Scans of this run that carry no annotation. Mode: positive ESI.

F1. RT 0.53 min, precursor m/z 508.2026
103.0548:2 120.0807:86 121.0840:9 131.0489:3 149.0594:7 166.0861:100 167.0893:11 168.0907:1

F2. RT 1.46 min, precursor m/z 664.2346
120.0810:21 130.0482:4 149.0619:2 166.0865:80 167.0891:13 186.0928:4 232.0976:6 278.1044:11 279.1063:4 292.1324:3 295.1284:100 296.1310:18 622.0303:54 623.0335:7

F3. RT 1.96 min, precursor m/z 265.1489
105.0698:4 117.0342:17 119.0860:7 131.0862:4 134.0368:4 135.0818:4 145.0284:83 146.0312:8 147.0793:4 149.0587:13 159.0798:3 161.0981:3 177.0546:100 178.0563:7

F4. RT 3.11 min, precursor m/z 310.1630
119.0479:5 145.0279:6 147.0431:11 149.0583:2 164.0457:2 175.0379:31 176.0413:3 177.0536:8 207.0634:26 208.0682:3 236.0660:3 251.0893:100 252.0927:13 253.0952:2

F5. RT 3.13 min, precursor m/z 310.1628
119.0481:6 145.0266:8 147.0428:14 149.0593:3 164.0444:4 175.0378:30 176.0420:4 177.0530:9 179.0679:2 207.0639:28 208.0667:3 236.0645:4 251.0893:100 252.0931:12

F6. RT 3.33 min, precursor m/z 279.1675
69.0717:4 86.0959:100 87.1005:4 120.0789:65 121.0834:7 146.0606:4 149.0566:5 166.0842:20

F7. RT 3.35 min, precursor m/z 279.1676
84.0433:13 86.0961:38 87.0943:4 103.0528:9 107.0474:8 120.0794:100 121.0813:12 129.1037:5 131.0493:6 166.0843:9 186.0883:7 260.0885:5

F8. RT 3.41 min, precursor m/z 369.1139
91.0532:37 113.0210:10 120.0757:8 129.1019:14 141.0175:7 145.0270:53 149.0569:9 156.0780:7 175.0359:10 177.0519:100 178.0556:10 193.0849:8 199.0740:12 207.0613:14

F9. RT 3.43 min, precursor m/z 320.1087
85.0304:3 110.0685:3 130.0630:100 131.0659:9 144.0797:41 145.0804:5 146.0579:25 147.0616:4 170.0601:5 172.0735:34 176.0672:5 177.0520:4 188.0705:4 214.0843:5

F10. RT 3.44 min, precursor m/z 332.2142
86.0961:38 105.0327:10 128.1046:17 137.0578:25 143.0487:10 149.0582:42 151.0721:5 173.1262:100 174.1299:8 175.0735:10 177.0773:9 192.0995:49 193.1025:9 330.1652:12

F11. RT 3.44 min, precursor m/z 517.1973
84.0793:12 86.0967:19 110.0704:13 120.0793:10 127.0379:11 129.1010:48 130.0632:100 136.0747:13 146.0587:30 172.0726:29 176.0678:20 292.1136:27 320.1085:34 360.1002:30

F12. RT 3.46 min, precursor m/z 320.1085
86.0954:11 110.0754:3 128.0478:7 130.0630:56 131.0659:5 132.0432:3 144.0796:15 146.0580:100 147.0616:7 159.0892:5 170.0600:3 172.0740:8 188.0681:30 189.0701:3

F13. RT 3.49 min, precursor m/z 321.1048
102.0554:3 118.0611:2 120.0802:4 122.0560:2 129.0953:3 130.0635:8 132.0452:3 136.0720:3 146.0583:100 147.0618:12 164.0690:18 174.0542:4 182.0823:4 188.0657:2

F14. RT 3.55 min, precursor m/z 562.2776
121.0994:10 130.0843:19 147.1145:100 148.0950:22 148.1173:12 165.1246:38 175.1091:12 193.1193:94 194.1228:16 304.1855:9 322.1963:56 323.2000:14 340.2064:31 484.2469:9

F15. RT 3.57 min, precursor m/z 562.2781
121.0984:10 129.0990:15 130.0845:22 147.1148:100 148.0945:19 148.1179:16 165.1251:28 175.1083:9 193.1198:83 194.1238:13 304.1871:8 322.1970:45 323.1994:12 340.2065:25

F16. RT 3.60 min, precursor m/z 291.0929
118.0635:9 130.0625:51 132.0790:23 142.0620:14 146.0565:20 158.0814:9 159.0894:100 160.0920:14 170.0571:35 184.0731:9 185.0684:48 188.0675:25 201.0996:9 227.0765:16

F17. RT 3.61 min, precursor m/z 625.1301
129.0999:2 287.0503:19 288.0527:4 303.0460:3 331.9497:2 393.9651:2 455.9815:2 475.9856:3 477.9826:4 539.9980:11 540.9990:2 558.0067:4 622.0194:100 623.0215:20

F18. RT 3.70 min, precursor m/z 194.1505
91.0540:6 103.0534:3 105.0679:57 106.0730:3 107.0463:5 115.0506:3 117.0664:10 118.0748:20 119.0811:3 131.0836:5 133.0990:100 134.0998:7 135.0401:8

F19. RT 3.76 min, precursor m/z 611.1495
85.0274:2 129.0513:1 129.0990:1 145.0467:1 271.0545:100 272.0581:16 273.0601:2 303.0439:79 304.0476:14 305.0501:1 430.3251:2 592.3724:10 593.3782:4

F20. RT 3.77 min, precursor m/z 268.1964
80.0496:5 81.0440:25 95.0587:17 107.0584:35 109.1001:10 124.0839:83 125.0691:68 142.0945:56 250.1871:100 251.1870:7 268.1955:5

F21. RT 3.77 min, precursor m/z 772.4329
128.0686:1 129.0993:2 255.2072:1 412.3165:1 435.2654:1 591.3638:2 592.3751:14 593.3777:4 594.3771:1 754.4236:100 755.4280:43 756.4318:10 757.4321:1 772.4355:8

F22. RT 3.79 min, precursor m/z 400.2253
91.0526:4 105.0681:10 119.0830:13 121.0989:14 122.1016:4 130.0833:9 147.1136:100 148.0940:12 148.1177:10 165.1241:21 175.1084:8 193.1187:21 322.1947:10 340.2020:3

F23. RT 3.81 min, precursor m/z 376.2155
70.0652:36 86.0950:21 110.0683:2 114.0893:2 120.0779:9 129.0993:4 137.0964:2 166.0822:6 183.1456:100 184.1492:8 211.1398:14 212.1438:3 279.1620:7

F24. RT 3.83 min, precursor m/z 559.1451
70.0655:6 86.0942:9 110.0704:9 120.0770:10 129.0986:18 133.0821:6 136.0717:11 162.0515:100 163.0544:13 169.0953:6 183.1441:6 190.0465:40 208.0559:19 557.2479:10

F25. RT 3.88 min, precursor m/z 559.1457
84.0792:4 86.0944:4 110.0684:4 120.0791:7 127.0381:4 129.0984:13 136.0721:7 162.0514:100 163.0558:12 190.0453:35 208.0556:18 291.1485:7 293.1626:6 316.0772:4

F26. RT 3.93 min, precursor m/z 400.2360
95.0584:25 112.0843:29 113.0873:3 220.1789:6 221.1814:1 238.1861:100 239.1885:17 398.2197:1 400.2316:4

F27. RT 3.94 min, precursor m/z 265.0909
140.0476:2 167.0569:7 185.0666:10 205.0727:3 206.0790:89 207.0845:28 208.0896:4 209.1024:2 219.0869:24 220.0926:4 235.0804:7 247.0811:36 248.0849:9 265.0910:100

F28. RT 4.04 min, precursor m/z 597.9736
86.0942:21 110.0689:17 120.0790:26 129.0988:25 169.0928:21 169.1295:18 183.1452:25 211.1388:36 316.1588:19 430.1961:31 529.2667:19 576.3751:60 577.3792:100 578.3810:23

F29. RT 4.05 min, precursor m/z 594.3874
86.0953:6 110.0684:8 112.0732:8 120.0779:10 129.0994:12 141.0997:7 169.0927:8 169.1280:7 211.1361:6 316.1581:7 430.2025:7 576.3768:100 577.3783:38 578.3796:7

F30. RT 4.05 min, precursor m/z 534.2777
86.0945:14 110.0701:9 112.0706:13 129.0983:32 136.0726:14 141.0986:9 145.0456:14 163.0356:9 163.0544:13 414.3288:50 415.3282:11 527.7507:100 528.2527:49 528.7534:13

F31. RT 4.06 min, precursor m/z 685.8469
120.0764:14 129.0988:23 183.1447:100 184.1474:14 211.1391:60 244.1600:44 342.1220:28 355.1880:18 358.2054:18 441.1873:17 441.2383:20 459.2460:18 570.2252:24 685.8439:30

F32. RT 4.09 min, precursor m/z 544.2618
105.0670:7 119.0818:11 121.0974:7 129.0982:7 130.0834:8 147.1129:100 148.1162:16 165.1235:37 175.1072:9 193.1171:83 194.1188:11 304.1833:7 322.1931:40 323.1986:8

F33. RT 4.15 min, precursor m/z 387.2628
120.0773:4 161.0923:3 178.1163:19 179.1170:3 196.1250:2 205.0776:2 205.1260:100 206.1302:14 223.1337:3

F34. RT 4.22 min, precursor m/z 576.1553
86.0942:11 110.0672:7 120.0765:4 129.0990:10 147.0403:12 162.0498:10 175.0337:31 176.0397:6 190.0433:6 207.0596:100 208.0601:15 255.2026:5 556.3462:10 574.3627:12

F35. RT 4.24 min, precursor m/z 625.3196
120.0773:1 129.0985:2 331.9440:2 393.9590:2 413.9611:2 415.9594:2 455.9761:2 475.9791:3 477.9752:4 539.9909:11 540.9922:2 558.0015:5 622.0116:100 623.0142:25

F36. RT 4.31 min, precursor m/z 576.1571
86.0938:6 110.0714:3 119.0469:4 127.0338:3 129.0994:6 147.0368:5 162.0514:6 175.0350:31 207.0597:100 208.0624:18 351.0973:7 369.1131:5 573.2707:3 574.3660:6

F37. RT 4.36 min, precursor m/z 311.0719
92.0472:20 108.0416:26 127.0472:5 149.0582:4 154.0581:8 155.0619:6 156.0069:42 156.0726:100 157.0732:6 173.0525:7 218.0182:7 230.0729:8 245.0953:9 311.0716:23

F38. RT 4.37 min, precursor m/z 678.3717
166.0824:32 204.0591:13 299.1311:15 325.1104:32 337.1074:75 338.1116:13 357.1334:18 367.1945:13 369.1334:14 464.2076:36 490.1829:100 491.1889:30 522.2089:45 647.2498:28

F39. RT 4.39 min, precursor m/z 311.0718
92.0471:16 108.0413:39 127.0464:4 141.0491:5 154.0568:12 155.0643:9 156.0070:42 156.0720:100 157.0747:7 173.0536:8 218.0167:9 230.0731:6 245.0975:11 311.0718:21

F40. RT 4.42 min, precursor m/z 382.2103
105.0657:5 119.0462:5 119.0816:14 121.0990:8 130.0843:5 147.0394:30 147.1121:100 148.0388:4 148.1151:13 165.1220:20 166.1263:5 175.1068:8 193.1163:29 235.1344:5

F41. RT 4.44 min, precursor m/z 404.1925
147.1131:3 148.1199:1 344.0980:2 344.1735:100 345.1758:21 346.1784:2 404.1928:75

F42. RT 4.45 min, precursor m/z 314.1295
91.0530:3 93.0673:5 103.0518:5 105.0323:2 117.0284:13 121.0609:66 122.0637:6 145.0240:78 146.0276:7 149.0546:15 150.0584:3 177.0493:100 178.0528:9 314.1289:6

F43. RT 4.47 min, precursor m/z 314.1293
91.0531:10 93.0678:6 103.0515:10 105.0312:9 117.0303:24 121.0610:81 122.0642:8 145.0238:84 146.0260:8 149.0542:49 177.0489:100 178.0533:6

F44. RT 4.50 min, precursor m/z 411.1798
117.0299:4 119.0446:3 145.0239:45 146.0248:3 146.9979:2 147.0391:53 148.0436:5 149.0557:4 177.0488:100 178.0532:11 218.1115:3 235.1358:7 248.1176:1 265.1448:8

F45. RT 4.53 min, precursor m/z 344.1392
91.0521:8 117.0287:15 119.0461:12 136.0457:6 145.0237:92 146.0275:9 149.0547:14 151.0689:15 163.0698:5 177.0490:100 178.0538:9 265.0798:5

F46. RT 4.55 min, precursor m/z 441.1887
117.0303:4 145.0236:33 146.0272:3 149.0552:4 177.0492:100 178.0522:11 179.0550:1 248.1195:2 265.1469:9 266.1503:2

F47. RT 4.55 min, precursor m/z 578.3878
114.0894:1 136.0701:1 147.1111:1 159.1144:1 161.1265:3 255.2026:14 256.2062:3 273.2116:3 274.2149:1 435.2596:5 436.2657:2 560.3810:7 561.3815:3 578.3873:100

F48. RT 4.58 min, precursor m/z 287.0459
135.0395:4 137.0200:1 153.0133:10 161.0185:1 171.0249:1 179.0291:1 241.0406:1 269.0375:1 287.0461:100

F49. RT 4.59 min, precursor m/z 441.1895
117.0304:4 145.0236:32 146.0291:2 149.0531:5 177.0492:100 178.0524:11 179.0532:2 248.1209:3 265.1429:11 266.1472:3 439.2222:2

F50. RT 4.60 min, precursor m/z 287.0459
135.0394:3 137.0175:1 153.0134:13 154.0163:1 161.0178:1 171.0228:1 179.0252:1 185.0537:1 213.0486:1 241.0423:2 242.0499:1 269.0363:1 287.0459:100

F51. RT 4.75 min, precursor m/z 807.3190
177.0498:42 207.0583:27 337.1078:32 357.1330:24 460.1695:23 490.1823:63 491.1824:25 613.2475:100 614.2488:44 645.2713:24 652.2316:27 653.2341:30 775.2947:52 776.2997:34

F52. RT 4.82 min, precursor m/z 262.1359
112.0684:5 117.0295:10 145.0226:82 146.0267:6 149.0544:18 163.0343:5 177.0492:100 178.0527:9 262.1373:17

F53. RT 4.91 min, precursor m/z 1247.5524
129.0507:43 145.0449:27 147.0602:100 163.0552:31 239.0821:11 255.0784:13 257.0945:12 273.0888:40 275.1046:11 293.1150:49 309.1087:97 310.1111:12 325.1034:35 471.1543:17

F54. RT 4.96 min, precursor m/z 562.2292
107.0823:13 109.0969:13 121.0970:9 219.0107:20 237.0199:23 261.0192:18 279.0302:100 321.0398:16 333.0381:8 393.0580:13 405.0593:25 467.0897:21 489.2098:8 489.2413:13

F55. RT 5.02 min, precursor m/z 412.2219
119.0312:3 136.0577:100 137.0565:38 138.0576:3 139.0435:3 145.0375:2 412.2217:24

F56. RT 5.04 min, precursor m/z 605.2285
85.0264:6 129.0497:7 219.0114:11 237.0195:16 261.0213:21 271.2349:8 279.0304:100 280.0289:8 321.0399:23 335.0548:10 347.0193:6 389.0292:23 407.0403:8 489.2361:7

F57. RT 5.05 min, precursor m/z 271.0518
107.0829:3 119.0444:2 123.1146:2 145.0229:2 145.0946:3 153.0137:12 154.0172:2 271.0518:100

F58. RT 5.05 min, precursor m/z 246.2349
88.0738:8 102.0877:6 106.0691:4 106.0863:9 145.0223:7 202.2098:8 228.2250:16 246.2345:100

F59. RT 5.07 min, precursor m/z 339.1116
91.0526:6 117.0289:11 119.0469:16 131.0459:19 137.0555:8 145.0234:36 146.0274:5 147.0391:100 148.0447:13 149.0543:12 177.0489:77 195.0762:8 223.0651:18 255.0934:22

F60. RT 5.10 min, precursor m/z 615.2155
136.0752:3 145.0236:19 146.0233:5 177.0493:100 178.0520:17 179.0524:5 201.0437:4 298.1006:5 422.1465:9 439.1739:38 440.1733:8 613.1409:4

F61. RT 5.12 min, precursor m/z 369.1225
117.0303:13 137.0550:7 145.0239:65 146.0274:8 149.0548:12 151.0692:5 161.0545:15 175.0710:3 177.0495:100 178.0528:13 219.0596:4 225.0840:5 253.0788:13 285.1029:17

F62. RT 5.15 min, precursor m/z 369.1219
117.0303:10 137.0553:10 145.0235:68 146.0272:7 149.0556:11 151.0694:6 161.0529:13 177.0487:100 178.0509:9 221.0544:5 225.0826:6 253.0782:14 254.0808:3 285.1012:11

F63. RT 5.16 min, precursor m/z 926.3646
129.0976:7 136.0743:8 251.0736:11 269.0835:100 270.0877:12 398.1424:22 416.1412:11 417.1341:8 431.1302:14 480.2664:8 515.2148:35 516.2150:10 560.2328:14 764.3089:7

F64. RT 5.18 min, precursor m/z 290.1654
112.0741:5 122.0321:2 137.0555:100 138.0586:11 138.0892:16 153.1147:3 154.1227:5 163.0642:2 273.0603:4 288.0750:8 290.1656:29

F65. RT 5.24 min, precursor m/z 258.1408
107.0472:14 115.0488:8 117.0673:15 131.0425:6 145.0621:32 146.0599:5 150.0883:4 151.0957:8 152.1044:6 155.0553:29 156.0585:5 173.0543:100 174.0566:7 258.1381:7

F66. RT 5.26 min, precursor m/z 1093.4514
86.0941:54 116.0667:100 136.0707:49 143.1134:39 171.1074:16 187.1390:17 229.1468:30 244.0863:10 272.1522:13 1064.1750:10 1064.4379:15 1064.9432:11 1088.9464:10 1093.4539:69

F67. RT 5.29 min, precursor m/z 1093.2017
86.0939:62 116.0670:100 136.0715:56 143.1138:42 154.1563:9 171.1073:15 187.1393:30 229.1485:36 244.0830:12 272.1519:10 1064.4359:10 1064.6857:9 1064.9312:10 1093.2010:69

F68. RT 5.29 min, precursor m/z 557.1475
127.0357:3 137.0562:2 145.0238:18 146.0276:5 169.0439:19 170.0482:2 177.0489:100 178.0527:8 184.0656:3 285.0687:2 303.0749:3 345.0944:2

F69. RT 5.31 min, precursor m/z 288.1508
115.0509:11 137.0548:39 143.0447:17 147.0761:3 152.1024:5 160.0466:9 161.0536:4 171.0382:20 175.0683:11 188.0408:12 189.0466:4 203.0640:100 204.0654:11 288.1512:13

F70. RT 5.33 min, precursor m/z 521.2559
177.0478:4 184.0678:7 203.0456:9 299.0649:5 359.1631:4 359.2103:13 360.2144:5 521.2560:100

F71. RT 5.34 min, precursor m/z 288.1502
98.9723:5 115.0507:10 132.0530:6 137.0560:44 143.0439:16 152.1061:7 160.0453:11 171.0404:16 175.0688:10 188.0400:12 203.0244:5 203.0638:100 204.0653:10 288.1519:6

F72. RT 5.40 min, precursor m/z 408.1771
98.9725:7 105.0678:7 135.1161:12 161.1265:7 201.0013:23 203.0174:7 212.9994:7 219.0117:29 237.0209:43 238.0256:12 255.0334:16 261.0167:16 279.0292:100 280.0338:9

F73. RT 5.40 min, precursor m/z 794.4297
85.0263:29 121.0972:17 129.0510:70 145.0446:41 147.0608:100 149.1286:27 161.1259:30 163.0541:25 163.1418:23 177.1580:20 201.1588:26 215.1732:21 271.2351:55 309.1074:25

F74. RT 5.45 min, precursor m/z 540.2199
137.0573:17 145.0259:10 161.0543:11 177.0489:52 190.0795:4 253.0783:12 256.1238:4 268.1243:42 269.1277:10 285.1027:38 286.1068:4 390.1523:6 404.1747:8 540.2206:100

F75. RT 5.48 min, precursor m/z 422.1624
107.0443:11 147.0382:8 169.0826:5 194.0934:5 196.0676:6 222.0823:9 286.1115:20 287.1188:4 298.1123:6 314.1081:13 316.1217:33 317.1262:8 328.1236:6 422.1622:100

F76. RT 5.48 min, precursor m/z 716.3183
185.0658:7 253.1251:12 270.1501:5 281.1200:100 282.1246:17 283.1270:4 350.1411:7 368.1505:7 417.1441:7 449.2043:5 467.2098:6 484.2478:4 502.2292:4 512.2334:8

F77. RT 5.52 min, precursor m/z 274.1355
105.0417:1 124.0715:20 125.0753:1 131.0443:2 135.0397:100 136.0427:6 139.0922:4 152.1056:1 161.0539:2 274.1365:20

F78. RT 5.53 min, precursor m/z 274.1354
98.0564:2 124.0716:19 125.0754:2 131.0471:2 135.0396:100 136.0445:10 138.0882:2 139.0955:6 161.0545:2 195.1308:2 274.1335:17

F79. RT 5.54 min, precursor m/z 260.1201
89.0360:5 112.0716:3 117.0296:10 117.0654:3 135.0409:5 145.0236:47 146.0277:3 147.0388:10 148.0434:3 163.0338:18 175.0337:100 176.0363:9 260.1187:21

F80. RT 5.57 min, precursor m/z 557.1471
117.0293:3 145.0245:25 169.0444:22 177.0482:100 178.0520:17 184.0660:3 303.0797:3

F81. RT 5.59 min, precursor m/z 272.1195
98.0575:3 115.0505:31 135.0397:55 136.0433:4 137.0781:4 143.0446:33 144.0478:3 159.0388:8 171.0386:26 172.0424:3 173.0537:10 201.0481:100 202.0517:11 272.1198:14

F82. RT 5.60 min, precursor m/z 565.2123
184.0718:1 272.1230:2 294.1010:100 295.0616:2 295.1053:19 296.1147:4 312.1120:18 313.1164:5 336.1319:2 563.3418:3

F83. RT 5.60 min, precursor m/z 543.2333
135.0394:4 173.0539:1 201.0479:22 202.0509:3 272.1194:100 273.1227:18 274.1259:1

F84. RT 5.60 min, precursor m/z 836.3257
294.0432:2 294.1008:100 295.1036:15 296.1053:3 312.1105:14 313.1108:4 545.3676:2 565.2195:3 575.4913:1

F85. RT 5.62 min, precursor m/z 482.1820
137.0552:32 177.0468:6 222.0845:5 302.1098:6 316.1215:12 328.1228:7 331.1089:6 332.1135:11 333.1215:6 344.1161:8 346.1326:34 347.1385:7 358.1355:7 482.1823:100

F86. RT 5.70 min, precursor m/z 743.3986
85.0262:31 109.0974:24 129.0504:71 147.0603:58 147.1114:24 149.1271:29 159.1115:24 161.1278:24 215.1706:23 239.0850:23 269.2172:25 271.2339:100 399.2804:27 417.2886:61

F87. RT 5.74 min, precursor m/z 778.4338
85.0256:35 111.0397:28 117.0514:30 129.0511:56 147.0607:100 153.0512:31 161.1274:38 171.0593:30 184.0690:56 201.0721:28 215.1719:51 239.0826:36 271.2321:99 293.1122:36

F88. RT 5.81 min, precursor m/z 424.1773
107.0448:16 169.0832:6 184.0639:6 198.0874:4 210.0856:4 212.1039:4 300.1277:9 318.1366:34 319.1450:6 424.1760:100

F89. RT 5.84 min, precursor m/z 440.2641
86.0939:5 104.1038:16 124.9952:6 184.0669:100 185.0693:5 257.2025:6 422.2539:3 440.2615:11

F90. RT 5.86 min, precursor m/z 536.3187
86.0949:2 104.1045:17 124.9972:5 184.0674:100 185.0695:4 258.1035:4 263.0656:2 500.3001:1 518.3094:11 519.3156:5 520.3154:2 521.3316:2 534.3010:7

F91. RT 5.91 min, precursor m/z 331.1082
105.0300:7 109.0617:4 119.0454:8 135.0403:36 137.0577:9 139.0647:3 147.0403:20 148.0424:3 149.0553:36 150.0563:5 167.0651:100 168.0688:9 177.0513:6

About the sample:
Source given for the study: food metagenome
Instrument: maXis
Method: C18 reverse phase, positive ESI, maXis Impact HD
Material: food
Data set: GFOP - Food - Plate1-26;28
Tags: Food, Global FoodOmics, GFOP, Beverage
